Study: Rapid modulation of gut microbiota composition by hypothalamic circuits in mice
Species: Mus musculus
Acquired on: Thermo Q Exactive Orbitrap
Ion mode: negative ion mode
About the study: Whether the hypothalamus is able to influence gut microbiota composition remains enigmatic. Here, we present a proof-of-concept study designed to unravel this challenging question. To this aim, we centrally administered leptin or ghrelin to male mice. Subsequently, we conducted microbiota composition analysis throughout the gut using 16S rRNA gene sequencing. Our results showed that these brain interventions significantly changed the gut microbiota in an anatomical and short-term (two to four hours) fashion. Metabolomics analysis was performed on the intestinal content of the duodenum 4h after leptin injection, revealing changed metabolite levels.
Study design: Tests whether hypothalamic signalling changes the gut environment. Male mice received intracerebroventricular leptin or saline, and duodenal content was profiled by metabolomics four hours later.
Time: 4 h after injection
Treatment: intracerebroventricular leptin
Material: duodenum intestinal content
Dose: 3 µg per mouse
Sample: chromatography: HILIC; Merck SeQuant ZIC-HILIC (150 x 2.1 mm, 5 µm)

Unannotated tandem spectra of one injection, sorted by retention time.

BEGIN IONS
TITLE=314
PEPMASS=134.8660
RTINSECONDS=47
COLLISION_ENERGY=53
134.8669 100
99.9269 52
92.0263 34
91.9920 29
65.0145 19
62.0902 9
55.9319 8
END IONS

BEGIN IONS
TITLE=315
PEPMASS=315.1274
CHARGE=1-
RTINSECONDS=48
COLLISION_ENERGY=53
270.2528 13
210.9483 15
190.2138 14
179.7835 14
97.9607 14
96.9613 33
95.9533 100
91.9896 62
79.9579 61
END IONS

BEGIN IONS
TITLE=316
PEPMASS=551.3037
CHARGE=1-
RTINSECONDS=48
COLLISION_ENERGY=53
551.3010 10
396.0757 3
391.0632 3
96.9612 100
91.9939 6
91.9885 5
79.9579 21
END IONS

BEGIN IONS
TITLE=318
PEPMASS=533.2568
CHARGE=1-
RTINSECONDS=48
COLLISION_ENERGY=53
533.2590 9
519.3561 4
503.9034 5
368.4325 5
353.9550 5
209.2415 4
163.2115 4
96.9611 100
91.9928 13
91.9874 4
79.9578 20
END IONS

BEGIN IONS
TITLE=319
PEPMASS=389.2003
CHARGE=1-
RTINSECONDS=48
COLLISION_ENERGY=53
367.7274 31
190.4933 28
122.3960 32
96.9615 100
79.9581 57
66.1354 30
END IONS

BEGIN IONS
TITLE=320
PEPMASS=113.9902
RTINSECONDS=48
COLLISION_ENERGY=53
110.8502 77
83.4162 81
80.9350 71
75.5601 81
71.1580 58
69.9992 100
END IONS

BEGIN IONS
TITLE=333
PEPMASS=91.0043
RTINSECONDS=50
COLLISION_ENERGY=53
88.7810 91
56.5623 100
55.9008 83
55.1420 83
51.2480 78
50.3560 79
END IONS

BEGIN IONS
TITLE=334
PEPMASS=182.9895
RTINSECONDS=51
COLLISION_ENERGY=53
112.9871 24
68.9959 100
END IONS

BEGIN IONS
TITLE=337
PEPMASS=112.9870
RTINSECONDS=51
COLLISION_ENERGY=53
112.9873 4
91.9906 3
68.9958 100
END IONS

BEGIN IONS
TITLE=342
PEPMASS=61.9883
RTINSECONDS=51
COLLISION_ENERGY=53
61.9884 100
END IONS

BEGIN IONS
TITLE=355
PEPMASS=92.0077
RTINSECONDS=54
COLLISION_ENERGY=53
89.0943 100
81.3582 97
59.5754 82
END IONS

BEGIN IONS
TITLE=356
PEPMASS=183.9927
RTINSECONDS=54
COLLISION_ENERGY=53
153.1818 30
119.5636 37
91.9936 100
82.1855 29
68.9958 35
62.5615 34
END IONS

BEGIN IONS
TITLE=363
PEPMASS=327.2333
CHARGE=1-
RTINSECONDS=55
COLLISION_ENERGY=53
284.2489 48
96.0006 38
92.9186 40
91.9934 100
91.9882 63
76.0399 34
66.0738 42
END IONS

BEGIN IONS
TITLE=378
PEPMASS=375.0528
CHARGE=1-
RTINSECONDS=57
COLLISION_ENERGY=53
329.0478 6
152.9856 8
96.9937 10
96.9612 100
95.9532 13
93.0020 4
91.9910 10
81.9398 4
79.9577 70
78.9661 4
62.9709 3
END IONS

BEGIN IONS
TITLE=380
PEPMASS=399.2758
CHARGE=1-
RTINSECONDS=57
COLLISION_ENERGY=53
345.8896 23
235.1589 21
151.8151 18
96.9611 19
91.9894 85
79.9577 100
71.0449 17
52.9882 14
END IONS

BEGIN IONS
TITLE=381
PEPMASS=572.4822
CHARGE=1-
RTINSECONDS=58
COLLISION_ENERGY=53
572.4843 100
554.8760 7
215.9093 7
210.9021 7
128.9557 7
91.9939 15
79.9579 15
62.0301 6
61.9884 10
END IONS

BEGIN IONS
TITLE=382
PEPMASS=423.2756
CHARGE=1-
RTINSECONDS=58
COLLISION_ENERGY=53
194.0079 18
159.9214 17
96.9612 43
92.9716 19
91.9918 56
82.9871 17
79.9578 100
END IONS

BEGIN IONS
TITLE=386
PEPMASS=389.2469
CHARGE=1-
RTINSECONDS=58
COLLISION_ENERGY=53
322.3217 11
311.1876 10
244.9716 8
233.9863 10
198.1497 9
91.9908 34
89.0762 8
80.9657 31
80.9554 9
79.9577 100
63.9625 30
58.9311 7
53.9333 8
END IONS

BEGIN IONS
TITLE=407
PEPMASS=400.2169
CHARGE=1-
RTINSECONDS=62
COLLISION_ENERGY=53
400.2180 15
124.0088 57
106.9825 3
80.9657 3
79.9578 100
END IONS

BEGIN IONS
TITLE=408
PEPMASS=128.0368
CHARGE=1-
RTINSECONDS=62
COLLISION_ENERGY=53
128.0368 100
91.9902 12
82.7382 6
80.6835 7
75.4601 7
67.6394 7
58.8665 6
56.2625 6
52.2654 8
END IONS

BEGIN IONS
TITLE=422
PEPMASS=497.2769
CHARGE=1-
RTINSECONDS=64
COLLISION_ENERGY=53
497.2776 100
459.8478 3
377.3688 3
223.9331 3
186.9133 2
152.1617 3
124.0087 4
106.9821 10
80.9660 13
80.9575 3
79.9578 100
53.0658 2
END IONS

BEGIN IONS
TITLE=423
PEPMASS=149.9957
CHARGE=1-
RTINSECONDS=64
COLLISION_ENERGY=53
149.9959 100
106.0059 46
91.9912 40
52.0605 7
END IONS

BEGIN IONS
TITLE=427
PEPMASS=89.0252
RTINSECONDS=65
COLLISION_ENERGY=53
89.0251 100
84.9214 8
83.5994 8
81.6347 9
77.5173 8
74.4736 8
72.5721 8
66.2297 7
60.6443 7
60.0750 9
58.5009 7
51.8708 7
END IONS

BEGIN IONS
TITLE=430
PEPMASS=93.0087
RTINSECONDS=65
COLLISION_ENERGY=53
79.1438 97
73.7559 94
70.2746 90
62.6051 97
60.2816 100
END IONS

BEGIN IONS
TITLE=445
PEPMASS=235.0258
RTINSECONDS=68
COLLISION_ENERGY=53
195.0606 38
112.0882 34
91.9903 100
79.9579 44
END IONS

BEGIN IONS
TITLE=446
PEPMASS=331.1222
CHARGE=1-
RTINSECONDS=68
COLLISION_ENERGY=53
331.1242 20
289.1010 6
251.1656 7
194.2120 7
178.8368 8
138.8648 5
123.1553 7
98.8663 7
96.9611 100
95.9532 12
91.9895 14
79.9577 51
52.0249 5
END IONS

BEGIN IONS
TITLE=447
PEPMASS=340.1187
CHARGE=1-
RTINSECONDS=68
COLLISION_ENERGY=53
317.3798 4
189.0751 4
182.6552 3
160.6281 3
138.6258 3
128.2472 3
97.6870 4
86.2228 3
76.8511 4
64.6199 4
61.9884 100
55.4254 3
53.3445 3
50.2548 3
END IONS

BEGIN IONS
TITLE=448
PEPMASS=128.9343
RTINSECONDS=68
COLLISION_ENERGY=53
84.9437 100
76.7788 23
END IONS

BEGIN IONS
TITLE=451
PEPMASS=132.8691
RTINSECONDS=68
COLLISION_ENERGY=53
132.8695 100
91.9909 28
68.2702 18
END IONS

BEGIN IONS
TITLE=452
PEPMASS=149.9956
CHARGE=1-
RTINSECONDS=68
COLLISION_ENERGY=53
139.2273 78
113.9975 87
91.9906 100
72.6796 72
67.8160 72
57.9121 86
52.8170 55
END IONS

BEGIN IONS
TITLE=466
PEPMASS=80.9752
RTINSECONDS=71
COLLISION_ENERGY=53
77.6465 100
70.1698 100
69.1934 90
64.7903 85
64.0895 95
63.4350 82
61.6463 95
53.3622 97
END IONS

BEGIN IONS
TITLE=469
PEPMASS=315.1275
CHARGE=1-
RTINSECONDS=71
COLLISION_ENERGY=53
315.1303 18
205.1249 10
148.0549 9
96.9611 30
95.9533 100
91.9922 6
81.8895 5
79.9579 71
END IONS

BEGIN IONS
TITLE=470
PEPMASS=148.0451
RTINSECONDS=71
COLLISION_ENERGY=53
148.0452 28
92.0015 25
91.9939 24
57.9756 100
52.0676 24
END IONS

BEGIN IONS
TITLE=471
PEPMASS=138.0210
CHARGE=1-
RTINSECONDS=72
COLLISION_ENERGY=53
138.0210 100
108.0231 91
85.3722 30
83.4250 24
81.6159 26
58.0097 24
END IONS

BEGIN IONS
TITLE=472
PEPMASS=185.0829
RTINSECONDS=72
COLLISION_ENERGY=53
138.4217 95
132.5520 97
113.7361 86
103.6789 99
95.6866 83
95.6625 95
92.6629 98
91.3999 88
87.7996 79
86.9005 90
80.1309 100
66.7052 85
59.5688 74
58.3755 89
END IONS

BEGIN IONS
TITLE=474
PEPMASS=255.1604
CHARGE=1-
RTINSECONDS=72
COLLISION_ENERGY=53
210.8151 60
173.7849 51
113.1030 58
91.9919 100
END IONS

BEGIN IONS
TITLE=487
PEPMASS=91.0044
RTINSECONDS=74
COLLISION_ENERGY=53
79.6199 100
75.5030 83
74.0324 89
END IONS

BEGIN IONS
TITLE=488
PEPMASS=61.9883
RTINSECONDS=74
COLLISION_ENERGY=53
61.9883 100
END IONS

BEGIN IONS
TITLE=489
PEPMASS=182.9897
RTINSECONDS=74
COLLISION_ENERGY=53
112.9872 25
68.9959 100
END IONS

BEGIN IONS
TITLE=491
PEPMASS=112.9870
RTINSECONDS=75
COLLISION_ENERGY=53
112.9870 3
68.9959 100
END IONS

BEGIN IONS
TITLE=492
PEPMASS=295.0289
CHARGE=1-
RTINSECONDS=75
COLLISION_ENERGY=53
249.0235 41
245.2697 13
235.9500 13
152.9814 23
152.9700 100
150.9901 95
111.0805 13
93.0024 27
91.9935 23
91.9889 14
74.9911 36
61.9883 32
END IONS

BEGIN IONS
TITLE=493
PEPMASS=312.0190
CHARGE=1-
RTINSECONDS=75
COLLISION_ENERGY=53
244.1446 4
168.0416 4
153.9670 4
116.9302 4
95.9374 3
91.9911 18
81.9626 3
61.9883 100
END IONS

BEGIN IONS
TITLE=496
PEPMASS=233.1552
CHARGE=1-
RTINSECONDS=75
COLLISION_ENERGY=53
233.1555 100
126.0521 26
91.9927 46
60.9711 28
END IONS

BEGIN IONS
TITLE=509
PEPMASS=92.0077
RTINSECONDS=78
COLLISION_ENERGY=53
81.1201 95
80.4897 93
79.4932 100
END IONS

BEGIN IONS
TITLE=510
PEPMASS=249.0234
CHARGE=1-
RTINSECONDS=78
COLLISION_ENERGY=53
212.7328 93
160.4865 80
120.4946 81
115.1648 85
91.9896 100
88.7893 75
84.3788 82
55.6562 73
54.4140 84
51.2808 65
END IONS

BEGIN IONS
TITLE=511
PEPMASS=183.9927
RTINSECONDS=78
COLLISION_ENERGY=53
113.9904 24
112.9870 11
91.9928 2
69.9993 50
68.9959 100
END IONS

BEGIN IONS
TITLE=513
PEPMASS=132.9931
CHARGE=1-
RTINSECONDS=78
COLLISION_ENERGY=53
112.9873 17
91.9898 5
68.9959 100
END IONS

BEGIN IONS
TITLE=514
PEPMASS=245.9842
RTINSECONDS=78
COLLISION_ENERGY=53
91.9943 3
91.9888 3
61.9884 100
END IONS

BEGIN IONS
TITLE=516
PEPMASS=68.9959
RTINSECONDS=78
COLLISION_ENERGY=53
61.3950 100
59.0734 99
58.8681 97
END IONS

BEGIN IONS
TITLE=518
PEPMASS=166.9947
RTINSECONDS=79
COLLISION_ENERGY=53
162.5369 8
139.5385 8
134.1559 9
68.9958 100
65.3173 8
59.7775 7
57.6952 6
END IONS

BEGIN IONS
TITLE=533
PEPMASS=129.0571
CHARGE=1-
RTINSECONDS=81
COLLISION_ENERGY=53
129.0572 100
115.9351 9
89.7165 9
79.1428 8
END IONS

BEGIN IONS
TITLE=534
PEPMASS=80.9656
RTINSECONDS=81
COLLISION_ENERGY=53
80.9657 100
END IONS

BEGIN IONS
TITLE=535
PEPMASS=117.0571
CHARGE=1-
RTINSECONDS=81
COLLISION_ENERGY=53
117.0572 100
115.0415 2
91.9915 2
73.0298 2
71.0504 79
59.0138 2
END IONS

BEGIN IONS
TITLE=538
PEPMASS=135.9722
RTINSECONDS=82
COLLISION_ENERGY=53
135.9723 100
105.9619 4
80.9657 58
79.9578 9
END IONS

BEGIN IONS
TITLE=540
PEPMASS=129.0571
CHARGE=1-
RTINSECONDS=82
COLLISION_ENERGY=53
126.7152 93
120.5072 100
97.0462 86
91.9933 87
67.1337 73
END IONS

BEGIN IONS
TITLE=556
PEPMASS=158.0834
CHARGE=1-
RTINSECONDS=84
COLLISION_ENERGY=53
158.0838 18
114.0939 6
98.0619 5
91.9899 11
74.0251 100
END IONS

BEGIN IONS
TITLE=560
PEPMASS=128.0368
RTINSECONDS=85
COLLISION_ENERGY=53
128.0363 100
91.9916 19
64.0914 14
57.9757 35
END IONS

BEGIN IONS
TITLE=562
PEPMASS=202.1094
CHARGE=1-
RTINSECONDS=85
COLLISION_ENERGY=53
202.1099 100
189.9656 17
158.1199 21
133.1623 18
91.9912 26
END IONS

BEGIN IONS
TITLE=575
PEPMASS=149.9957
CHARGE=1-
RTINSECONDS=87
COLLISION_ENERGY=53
149.9956 100
136.2907 15
117.5592 15
115.6481 16
106.0063 43
91.9904 25
91.3746 16
60.6147 14
END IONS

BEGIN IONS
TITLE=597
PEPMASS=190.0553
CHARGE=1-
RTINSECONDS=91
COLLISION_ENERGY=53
142.1547 7
109.0310 100
108.0233 15
91.9926 39
81.9539 14
79.9578 96
END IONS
